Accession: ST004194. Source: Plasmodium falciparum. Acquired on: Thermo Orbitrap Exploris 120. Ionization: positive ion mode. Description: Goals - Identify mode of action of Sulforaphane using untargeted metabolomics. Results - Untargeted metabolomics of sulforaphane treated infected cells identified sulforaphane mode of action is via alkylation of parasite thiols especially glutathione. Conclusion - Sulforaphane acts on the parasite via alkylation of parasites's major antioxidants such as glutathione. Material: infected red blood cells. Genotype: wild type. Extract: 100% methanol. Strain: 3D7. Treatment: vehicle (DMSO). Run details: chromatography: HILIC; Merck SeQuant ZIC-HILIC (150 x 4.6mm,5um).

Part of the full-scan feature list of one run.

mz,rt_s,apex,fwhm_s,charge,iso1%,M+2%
425.207,511,5.5e5,10,-,-,-
350.186,511,4.5e5,30,-,-,-
455.217,511,4.1e5,23,-,-,-
701.318,511,3.9e5,9,-,-,-
760.869,511,3.5e5,9,-,-,-
400.175,511,3.3e5,8,-,-,-
533.125,511,2.8e5,6,-,-,-
698.545,511,2.4e5,10,-,-,-
113.107,512,9.4e5,79,-,-,-
577.309,512,3.4e5,14,-,-,-
412.797,512,3.2e5,24,2,58,-
386.194,512,3.0e5,14,-,-,-
130.086,512,3.0e5,12,-,-,-
184.144,512,2.8e5,5,-,-,-
360.180,512,2.8e5,5,-,-,-
687.201,512,2.6e5,8,-,-,-
297.242,512,2.3e5,5,-,-,-
556.265,512,1.2e6,10,-,-,-
710.275,512,5.2e5,9,-,-,-
537.788,512,4.2e5,19,-,-,-
679.543,512,3.8e5,23,-,-,-
465.213,512,3.4e5,8,-,-,-
124.087,512,2.8e5,112,-,-,-
854.275,512,2.6e5,8,-,-,-
213.095,513,7.9e5,23,-,-,-
463.219,513,7.9e5,14,-,-,-
732.554,513,5.5e5,49,-,-,-
455.250,513,4.3e5,24,-,-,-
570.423,513,3.5e5,15,-,-,-
399.191,513,3.2e5,10,-,-,-
731.606,513,3.1e5,51,-,-,-
679.463,513,2.5e5,21,-,-,-
269.088,514,4.3e5,14,-,-,-
289.660,514,3.0e5,14,-,-,-
768.554,514,2.9e5,53,-,-,-
343.234,514,2.6e5,18,-,-,-
261.088,515,1.9e6,19,-,-,-
298.151,515,1.0e6,14,-,-,-
235.165,515,5.1e5,10,-,-,-
841.716,515,3.5e5,39,-,-,-
811.606,515,3.3e5,21,-,-,-
536.250,515,3.2e5,11,-,-,-
375.239,515,3.1e5,28,-,-,-
786.165,515,2.5e5,12,-,-,-
644.362,516,9.8e5,11,1,33,-
212.088,516,8.1e5,11,-,-,-
472.176,516,4.6e5,12,-,-,-
788.544,516,3.0e5,67,-,-,-
683.264,516,2.5e5,4,-,-,-
759.573,517,8.0e5,49,-,-,-
595.276,517,7.6e5,8,-,-,-
791.563,517,4.5e5,47,-,-,-
119.083,517,3.9e5,13,-,-,-
280.139,517,3.9e5,24,-,-,-
132.099,517,3.8e5,9,-,-,-
736.576,517,3.8e5,24,-,-,-
504.328,517,3.8e5,12,-,-,-
87.625,517,2.5e5,44,-,-,-
166.089,518,1.2e6,29,-,-,-
784.586,518,8.1e5,38,-,-,-
514.313,518,4.9e5,13,1,35,-
748.585,518,3.4e5,18,1,53,-
172.116,518,3.4e5,58,-,-,-
783.573,518,3.1e5,41,-,-,-
812.615,518,3.0e5,18,1,57,-
704.579,519,5.7e5,30,-,-,-
791.632,519,3.3e5,17,-,-,-
472.376,519,2.6e5,56,-,-,-
747.271,520,8.9e5,14,-,-,-
716.522,520,2.9e5,36,-,-,-
756.553,520,2.8e5,33,-,-,-
809.589,520,2.6e5,38,-,-,-
453.327,521,7.0e5,9,-,-,-
370.110,521,6.4e5,17,-,-,-
760.759,521,3.3e5,15,-,-,-
231.251,521,2.8e5,30,-,-,-
370.234,521,2.7e5,12,-,-,-
343.190,522,7.8e5,15,-,-,-
529.254,522,6.7e5,13,-,-,-
340.272,522,6.4e5,27,-,-,-
132.105,522,4.9e5,12,-,-,-
359.229,522,3.9e5,14,-,-,-
524.394,522,3.0e5,11,-,-,-
276.101,522,2.6e5,19,-,-,-
812.672,522,2.5e5,35,-,-,-
389.812,522,2.4e5,46,-,-,-
134.106,522,2.3e5,13,-,-,-
398.325,522,2.3e5,10,-,-,-
454.368,522,2.2e5,22,-,-,-
355.172,523,6.4e5,16,-,-,-
398.204,523,5.5e5,13,1,24,-
584.438,523,5.4e5,14,1,33,-
748.275,523,4.6e5,13,-,-,-
412.183,523,3.0e5,9,-,-,-
740.522,523,2.7e5,11,-,-,-
212.089,523,7.7e5,29,-,-,-
760.312,524,6.7e5,11,-,-,-
811.669,524,4.2e5,36,-,-,-
557.785,524,2.7e5,12,-,-,-
99.055,524,2.5e5,14,-,-,-
453.316,524,2.5e5,9,-,-,-
70.065,524,2.3e5,8,-,-,-
789.676,524,2.2e5,45,-,-,-
194.085,525,8.4e5,20,-,-,-
439.183,525,6.6e5,14,-,-,-
202.144,525,5.8e5,13,-,-,-
139.050,525,2.8e5,15,-,-,-
638.572,525,2.5e5,50,-,-,-
112.087,526,1.1e6,153,-,-,-
161.092,527,7.1e5,19,-,-,-
114.091,527,3.2e5,157,-,-,-
260.106,527,2.9e5,11,-,-,-
625.237,527,2.8e5,48,-,-,-
343.307,527,2.4e5,40,-,-,-
650.270,527,2.3e5,16,-,-,-
184.144,527,2.2e5,16,-,-,-
245.186,528,7.3e5,43,-,-,-
785.653,528,2.7e5,26,-,-,-
684.683,528,2.3e5,14,-,-,-
212.102,529,8.4e5,45,-,-,-
284.160,529,3.2e5,23,-,-,-
340.774,529,2.5e5,15,-,-,-
760.538,530,5.2e5,5,-,-,-
207.124,530,3.2e5,74,-,-,-
766.538,530,2.5e5,54,-,-,-
765.312,530,2.2e5,7,-,-,-
95.060,531,1.0e6,113,-,-,-
194.084,531,6.3e5,6,-,-,-
684.482,531,3.5e5,11,-,-,-
227.183,531,3.3e5,10,-,-,-
70.065,532,8.1e5,5,-,-,-
340.246,532,6.1e5,24,-,-,-
187.101,532,5.5e5,13,-,-,-
895.424,532,4.0e5,12,-,-,-
801.685,532,3.9e5,50,-,-,-
684.383,532,3.6e5,10,-,-,-
227.168,532,3.5e5,19,-,-,-
184.064,532,3.0e5,5,-,-,-
435.332,532,2.8e5,10,-,-,-
698.545,532,2.5e5,91,-,-,-
447.714,532,2.3e5,16,-,-,-
234.097,532,2.2e5,22,-,-,-
104.053,533,6.5e5,14,-,-,-
191.103,533,4.5e5,19,-,-,-
247.129,533,4.3e5,26,-,-,-
258.116,533,2.8e5,9,-,-,-
260.149,533,2.2e5,16,-,-,-
133.032,534,1.2e6,15,-,-,-
515.225,534,7.6e5,15,-,-,-
361.146,534,3.5e5,9,-,-,-
189.114,534,3.2e5,18,-,-,-
612.557,534,2.4e5,71,-,-,-
894.420,534,8.2e5,13,-,-,-
812.544,534,4.8e5,69,-,-,-
138.055,535,9.3e5,14,-,-,-
765.228,535,4.5e5,14,1,49,-
274.158,535,4.5e5,15,-,-,-
162.112,535,3.3e5,16,-,-,-
104.071,536,2.3e6,5,-,-,-
334.161,536,1.2e6,17,1,17,-
214.099,536,8.1e5,48,-,-,-
187.112,536,8.0e5,17,-,-,-
188.105,536,7.6e5,17,-,-,-
187.102,536,7.0e5,15,-,-,-
152.054,536,5.4e5,13,-,-,-
857.379,537,7.5e5,15,1,45,-
855.350,537,4.3e5,18,-,-,-
471.220,537,4.1e5,16,-,-,-
342.265,537,2.6e5,56,-,-,-
187.098,537,2.5e5,13,-,-,-
356.255,537,2.2e5,17,-,-,-
413.276,538,7.8e5,16,1,23,-
855.602,538,2.6e5,5,-,-,-
559.334,538,2.5e5,18,-,-,-
158.096,538,2.2e5,57,-,-,-
446.225,539,3.7e5,13,-,-,-
760.870,539,3.6e5,4,-,-,-
717.468,539,2.6e5,55,-,-,-
70.065,540,1.5e6,12,-,-,-
186.112,540,6.0e5,13,-,-,-
206.100,540,4.6e5,13,-,-,-
225.131,540,4.4e5,54,-,-,-
428.261,540,2.2e5,14,-,-,-
686.201,541,5.6e5,105,-,-,-
684.281,541,3.3e5,15,-,-,-
201.087,541,3.0e5,14,-,-,-
194.117,542,1.0e6,51,-,-,-
472.232,542,5.0e5,20,-,-,-
217.125,542,4.3e5,7,-,-,-
300.278,542,4.1e5,28,-,-,-
217.111,542,3.8e5,10,-,-,-
820.267,542,3.2e5,13,-,-,-
760.220,542,2.5e5,27,-,-,-
760.758,542,2.4e5,7,-,-,-
340.246,543,5.3e5,19,-,-,-
190.107,543,3.7e5,48,-,-,-
295.129,543,3.0e5,12,-,-,-
195.123,543,3.0e5,60,-,-,-
257.124,543,2.9e5,22,-,-,-
382.201,543,2.2e5,52,-,-,-
205.118,544,3.6e5,15,-,-,-
498.230,544,3.2e5,8,-,-,-
349.274,544,3.1e5,21,-,-,-
443.287,544,2.4e5,18,-,-,-
261.144,544,6.7e5,21,-,-,-
365.207,544,2.7e5,53,-,-,-
545.249,544,2.5e5,22,-,-,-
340.774,544,2.4e5,10,-,-,-
453.364,545,9.2e5,86,1,23,-
453.327,545,9.1e5,39,-,-,-
416.185,545,5.5e5,16,-,-,-
760.312,545,4.4e5,5,-,-,-
172.133,545,3.8e5,5,-,-,-
227.183,545,3.7e5,20,-,-,-
228.173,545,3.6e5,155,-,-,-
340.240,545,3.0e5,14,-,-,-
680.013,545,2.5e5,32,-,-,-
166.089,547,1.5e6,20,-,-,-
217.112,547,4.0e5,14,-,-,-
127.050,548,1.9e6,5,-,-,-
720.321,548,4.9e5,16,1,37,-
219.122,548,4.7e5,19,-,-,-
362.086,548,2.8e5,16,-,-,-
855.226,548,2.6e5,6,-,-,-
81.045,549,1.6e6,25,-,-,-
211.181,549,4.8e5,76,-,-,-
127.073,549,3.4e5,12,-,-,-
288.203,550,1.4e6,17,1,20,-
372.249,550,4.7e5,161,1,38,-
206.103,550,4.2e5,8,-,-,-
226.180,550,3.2e5,58,-,-,-
882.607,550,2.2e5,59,-,-,-
198.124,551,2.2e6,12,1,10,-
270.145,551,1.1e6,23,-,-,-
223.129,551,1.1e6,16,-,-,-
212.089,551,6.9e5,14,-,-,-
348.773,552,8.4e5,30,-,-,-
189.123,552,4.6e5,16,-,-,-
215.094,552,3.9e5,42,-,-,-
276.728,552,3.8e5,14,-,-,-
236.150,552,3.7e5,17,-,-,-
310.176,552,3.4e5,22,-,-,-
827.265,552,3.0e5,84,-,-,-
223.634,552,2.8e5,14,-,-,-
464.334,552,2.3e5,22,-,-,-
276.196,553,1.4e6,151,-,-,-
260.197,553,1.2e6,15,-,-,-
340.273,553,7.9e5,47,-,-,-
100.112,553,7.2e5,122,-,-,-
471.285,553,4.1e5,16,-,-,-
454.848,553,4.0e5,163,-,-,-
315.159,553,3.7e5,26,-,-,-
162.076,553,3.2e5,44,-,-,-
244.093,553,3.1e5,16,-,-,-
578.274,553,2.5e5,64,-,-,-
127.050,554,2.1e6,6,1,10,-
679.463,554,2.7e5,43,-,-,-
791.633,554,2.6e5,11,-,-,-
366.133,555,3.1e5,13,-,-,-
760.645,555,4.8e5,10,-,-,-
127.050,557,2.2e6,5,-,-,-
455.180,557,3.0e5,11,-,-,-
227.169,557,3.0e5,6,-,-,-
279.093,557,2.9e5,62,-,-,-
598.418,557,2.8e5,44,-,-,-
679.481,557,2.7e5,7,-,-,-
213.123,558,1.1e6,108,-,-,-
177.087,558,8.2e5,18,-,-,-
213.095,558,7.7e5,31,-,-,-
218.113,558,6.0e5,16,-,-,-
684.482,558,4.5e5,12,-,-,-
389.255,558,4.4e5,76,-,-,-
438.202,558,4.2e5,14,-,-,-
246.091,558,2.7e5,16,-,-,-
224.113,558,2.2e5,13,-,-,-
423.183,559,1.7e6,69,-,-,-
166.089,559,1.6e6,30,-,-,-
383.218,559,5.2e5,78,-,-,-
340.775,559,2.8e5,13,-,-,-
235.913,559,2.5e5,60,-,-,-
186.076,559,2.4e5,31,-,-,-
160.097,560,2.3e6,13,-,-,-
81.045,560,1.6e6,26,-,-,-
402.144,560,3.3e5,21,-,-,-
428.276,560,3.0e5,25,-,-,-
244.079,560,2.5e5,26,-,-,-
257.153,560,2.5e5,44,-,-,-
192.123,560,2.3e5,17,-,-,-
200.103,561,2.2e5,20,-,-,-
214.102,563,1.3e6,19,1,15,-
453.371,563,4.0e5,50,-,-,-
388.175,563,2.5e5,16,-,-,-
684.684,564,4.7e5,5,-,-,-
229.182,564,3.8e5,42,-,-,-
453.310,564,2.6e5,10,-,-,-
556.237,564,2.5e5,13,-,-,-
340.237,564,2.5e5,18,-,-,-
656.253,564,2.5e5,81,-,-,-
760.312,564,2.4e5,40,-,-,-
130.090,565,2.7e5,8,-,-,-
130.082,565,2.5e5,10,-,-,-
340.245,565,6.6e5,21,-,-,-
130.083,565,4.4e5,11,-,-,-
760.757,565,4.2e5,6,-,-,-
340.277,565,3.2e5,6,-,-,-
384.180,565,3.0e5,9,-,-,-
178.107,565,3.0e5,11,-,-,-
424.186,566,9.2e5,20,1,17,-
526.373,566,4.3e5,40,-,-,-
855.476,566,4.0e5,5,-,-,-
148.097,566,3.2e5,21,-,-,-
248.124,566,3.0e5,22,-,-,-
72.081,567,2.1e6,5,-,-,-
745.256,567,1.4e6,13,1,42,14
356.255,567,7.4e5,14,-,-,-
464.218,567,6.8e5,16,-,-,-
343.170,567,2.9e5,12,-,-,-
357.213,567,2.7e5,14,-,-,-
260.113,568,7.0e5,18,-,-,-
502.312,568,4.5e5,12,1,25,-
331.254,568,2.9e5,8,-,-,-
516.328,568,2.3e5,14,-,-,-
342.177,569,5.9e5,15,-,-,-
198.089,569,4.7e5,17,-,-,-
472.251,569,4.0e5,14,-,-,-
375.243,569,2.4e5,13,-,-,-
813.547,569,2.2e5,79,-,-,-
227.183,570,4.1e5,28,-,-,-
582.423,570,3.5e5,12,-,-,-
453.316,570,2.8e5,18,-,-,-
146.081,571,2.0e6,13,1,7,-
247.129,571,1.6e6,16,-,-,-
227.677,571,1.1e6,100,-,-,-
176.128,571,9.9e5,15,-,-,-
194.085,571,8.0e5,58,-,-,-
220.634,571,8.0e5,19,-,-,-
222.112,571,7.6e5,69,-,-,-
212.089,572,8.8e5,19,-,-,-
506.225,572,5.0e5,15,-,-,-
227.168,572,4.0e5,38,-,-,-
215.175,572,3.8e5,155,-,-,-
542.428,572,2.7e5,26,-,-,-
340.246,573,6.7e5,16,2,44,-
204.087,573,5.2e5,30,-,-,-
147.076,573,4.1e5,16,-,-,-
684.582,573,3.8e5,6,-,-,-
355.223,573,3.4e5,32,-,-,-
73.084,574,5.0e5,13,-,-,-
497.337,574,4.3e5,79,-,-,-
279.159,574,2.4e5,140,-,-,-
428.178,575,1.3e6,14,1,22,-
250.051,575,1.0e6,58,-,-,-
332.076,575,7.4e5,12,-,-,-
340.274,575,6.2e5,26,-,-,-
440.262,575,5.6e5,18,-,-,-
375.224,575,4.5e5,12,-,-,-
571.309,575,4.5e5,14,-,-,-
207.098,575,3.5e5,13,-,-,-
500.297,575,3.4e5,11,-,-,-
118.089,575,2.8e5,7,-,-,-
733.256,576,2.2e6,12,1,41,13
633.262,576,4.7e5,14,1,33,-
300.155,576,3.1e5,16,-,-,-
228.196,576,2.5e5,31,-,-,-
445.165,576,7.3e5,36,-,-,-
189.123,576,4.0e5,16,-,-,-
233.915,576,2.8e5,59,-,-,-
223.075,576,2.8e5,13,-,-,-
329.174,576,2.5e5,12,-,-,-
212.102,577,8.3e5,24,-,-,-
301.151,577,6.5e5,13,-,-,-
209.165,577,5.6e5,92,-,-,-
855.224,577,4.1e5,5,-,-,-
570.423,577,2.5e5,17,-,-,-
333.169,577,2.4e5,58,-,-,-
453.360,578,8.2e5,24,-,-,-
274.092,578,5.2e5,19,-,-,-
212.103,578,4.9e5,8,-,-,-
391.182,578,2.7e5,16,-,-,-
147.113,578,2.7e5,35,-,-,-
300.203,578,2.5e5,23,-,-,-
680.013,578,2.3e5,10,-,-,-
760.423,579,4.9e5,14,-,-,-
243.109,579,4.3e5,12,-,-,-
216.123,579,4.1e5,16,-,-,-
170.092,579,2.9e5,49,-,-,-
462.851,580,4.8e5,30,-,-,-
100.076,580,3.3e5,56,-,-,-
512.239,580,2.9e5,11,-,-,-
174.039,580,2.5e5,16,-,-,-
617.180,581,1.8e6,80,-,-,-
244.129,581,1.2e6,16,1,11,-
344.091,581,1.1e6,16,-,-,-
149.128,581,6.5e5,53,-,-,-
684.482,581,3.1e5,7,-,-,-
544.261,581,2.2e5,8,-,-,-
278.117,582,6.1e5,18,-,-,-
648.122,582,2.7e5,15,-,-,-
322.188,583,3.2e5,16,-,-,-
116.067,584,7.3e5,3,-,-,-
